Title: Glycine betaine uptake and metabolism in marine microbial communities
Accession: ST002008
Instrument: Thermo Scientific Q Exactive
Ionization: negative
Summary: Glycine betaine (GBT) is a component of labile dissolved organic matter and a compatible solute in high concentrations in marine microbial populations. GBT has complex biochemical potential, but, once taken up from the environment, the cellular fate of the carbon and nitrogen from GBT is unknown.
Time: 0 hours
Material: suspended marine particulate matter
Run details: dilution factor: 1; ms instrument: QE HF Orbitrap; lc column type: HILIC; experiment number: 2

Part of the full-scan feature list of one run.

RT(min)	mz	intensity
18.03	129.091	1.5e5
18.05	134.981	1.5e5
18.05	119.024	1.4e5
18.07	60.957	3.8e5
18.07	61.010	1.7e5
18.07	98.966	1.4e5
18.08	65.997	2.7e5
18.08	256.891	1.6e5
18.08	140.046	1.4e5
18.08	190.974	1.2e5
18.10	236.915	1.8e5
18.10	232.924	1.5e5
18.10	211.917	1.4e5
18.10	150.959	1.1e5
18.11	135.944	3.9e5
18.11	184.937	2.2e5
18.11	171.138	1.6e5
18.11	133.984	1.1e5
18.13	146.024	1.5e5
18.13	198.078	9.3e4
18.14	222.930	1.7e5
18.14	249.970	1.1e5
18.18	60.976	2.7e5
18.19	245.914	1.6e5
18.19	203.928	1.5e5
18.19	190.918	1.0e5
18.21	100.039	1.0e5
18.22	105.935	1.3e5
18.24	61.998	2.2e5
18.25	131.035	5.1e5
18.25	90.009	3.9e5
18.25	187.062	2.4e5
18.25	144.056	2.3e5
18.25	146.072	1.5e5
18.25	161.046	1.5e5
18.25	164.939	9.9e4
18.25	109.941	9.4e4
18.27	133.040	1.3e5
18.27	112.998	1.1e5
18.29	134.981	1.5e5
18.32	112.985	1.7e5
18.32	164.082	1.4e5
18.33	81.045	5.5e5
18.33	121.051	5.3e5
18.33	66.009	5.1e5
18.33	86.024	4.8e5
18.33	124.051	4.5e5
18.33	108.019	4.5e5
18.33	123.055	4.5e5
18.33	175.062	4.5e5
18.33	107.024	4.4e5
18.33	111.055	4.3e5
18.33	125.035	4.0e5
18.33	110.035	3.9e5
18.33	107.043	3.8e5
18.33	138.066	3.2e5
18.33	111.019	3.0e5
18.33	149.046	2.7e5
18.33	99.019	2.6e5
18.33	114.019	2.5e5
18.33	96.008	2.3e5
18.33	140.046	2.2e5
18.33	202.073	1.9e5
18.33	60.967	1.8e5
18.33	113.034	1.8e5
18.33	198.078	1.7e5
18.33	139.050	1.7e5
18.33	314.881	1.6e5
18.33	84.019	1.5e5
18.33	135.055	1.2e5
18.33	80.916	1.2e5
18.35	339.905	1.4e5
18.35	133.984	1.3e5
18.35	87.019	1.1e5
18.35	96.056	9.4e4
18.36	121.040	2.5e5
18.36	253.903	2.5e5
18.36	119.024	1.8e5
18.41	211.917	1.2e5
18.43	107.037	1.2e5
18.44	60.870	6.4e5
18.44	61.027	3.6e5
18.44	117.018	1.6e5
18.44	346.878	1.3e5
18.46	157.051	4.2e5
18.46	146.035	1.8e5
18.46	228.932	8.2e4
18.47	66.009	6.2e5
18.47	68.013	6.2e5
18.47	92.024	6.0e5
18.47	121.051	4.1e5
18.47	93.008	3.1e5
18.47	84.008	2.1e5
18.47	190.073	1.8e5
18.47	69.008	1.7e5
18.47	160.051	1.4e5
18.47	236.915	1.4e5
18.47	85.028	9.1e4
18.49	150.959	1.0e5
18.52	138.019	1.4e5
18.54	105.935	1.4e5
18.55	165.019	1.3e5
18.57	61.027	3.1e5
18.57	61.017	3.0e5
18.57	227.963	1.9e5
18.57	112.985	1.5e5
18.58	249.970	1.1e5
18.62	60.870	6.1e5
18.62	133.040	1.7e5
18.62	256.891	1.6e5
18.62	146.035	1.5e5
18.62	198.956	1.0e5
18.63	166.062	1.0e5
18.66	65.997	2.2e5
18.66	116.024	1.6e5
18.68	82.029	4.7e5
18.68	227.965	2.4e5
18.69	338.896	1.5e5
18.69	134.981	1.4e5
18.69	162.959	1.0e5
18.71	107.037	1.1e5
18.71	103.998	9.5e4
18.72	116.933	1.6e5
18.72	129.091	1.2e5
18.74	94.029	1.1e5
18.76	148.961	5.7e5
18.76	190.974	1.4e5
18.76	256.947	9.8e4
18.77	61.017	3.4e5
18.77	60.967	2.0e5
18.79	232.924	1.4e5
18.80	143.107	2.6e5
18.80	210.059	2.1e5
18.80	184.937	1.2e5
18.80	101.034	9.4e4
18.82	60.978	3.3e5
18.82	152.046	2.9e5
18.82	93.008	1.8e5
18.82	146.035	1.7e5
18.82	150.030	1.5e5
18.82	133.059	1.5e5
18.83	160.051	2.1e5
18.83	236.915	1.6e5
18.83	164.046	1.5e5
18.85	132.983	3.7e5
18.85	173.046	1.7e5
18.85	171.138	1.4e5
18.85	112.998	1.3e5
18.85	249.970	1.3e5
18.85	88.003	1.2e5
18.87	60.981	3.9e5
18.87	339.905	1.6e5
18.87	245.914	1.2e5
18.88	105.045	6.3e5
18.88	131.035	5.9e5
18.88	92.024	5.8e5
18.88	134.035	5.3e5
18.88	157.051	5.2e5
18.88	150.066	5.0e5
18.88	130.040	4.9e5
18.88	171.067	4.8e5
18.88	159.067	4.7e5
18.88	175.062	4.6e5
18.88	108.019	4.3e5
18.88	133.051	4.1e5
18.88	95.024	3.9e5
18.88	107.024	3.8e5
18.88	124.051	3.7e5
18.88	162.067	3.7e5
18.88	187.062	3.0e5
18.88	149.046	2.9e5
18.88	144.056	2.7e5
18.88	61.005	2.6e5
18.88	202.073	2.5e5
18.88	133.040	2.5e5
18.88	172.062	2.4e5
18.88	190.073	2.1e5
18.88	174.067	1.9e5
18.88	216.089	1.8e5
18.88	201.078	1.6e5
18.88	112.985	1.6e5
18.88	198.078	1.6e5
18.88	166.054	1.2e5
18.90	118.040	4.8e5
18.90	111.019	1.8e5
18.90	166.062	1.8e5
18.90	146.072	1.6e5
18.90	113.035	1.5e5
18.90	184.062	1.4e5
18.90	139.050	1.3e5
18.90	120.019	1.2e5
18.90	191.057	1.1e5
18.90	141.001	9.3e4
18.91	165.019	1.5e5
18.91	117.018	1.4e5
18.91	133.984	1.0e5
18.91	306.885	9.8e4
18.96	138.019	1.6e5
18.96	274.909	1.3e5
18.99	272.925	2.1e5
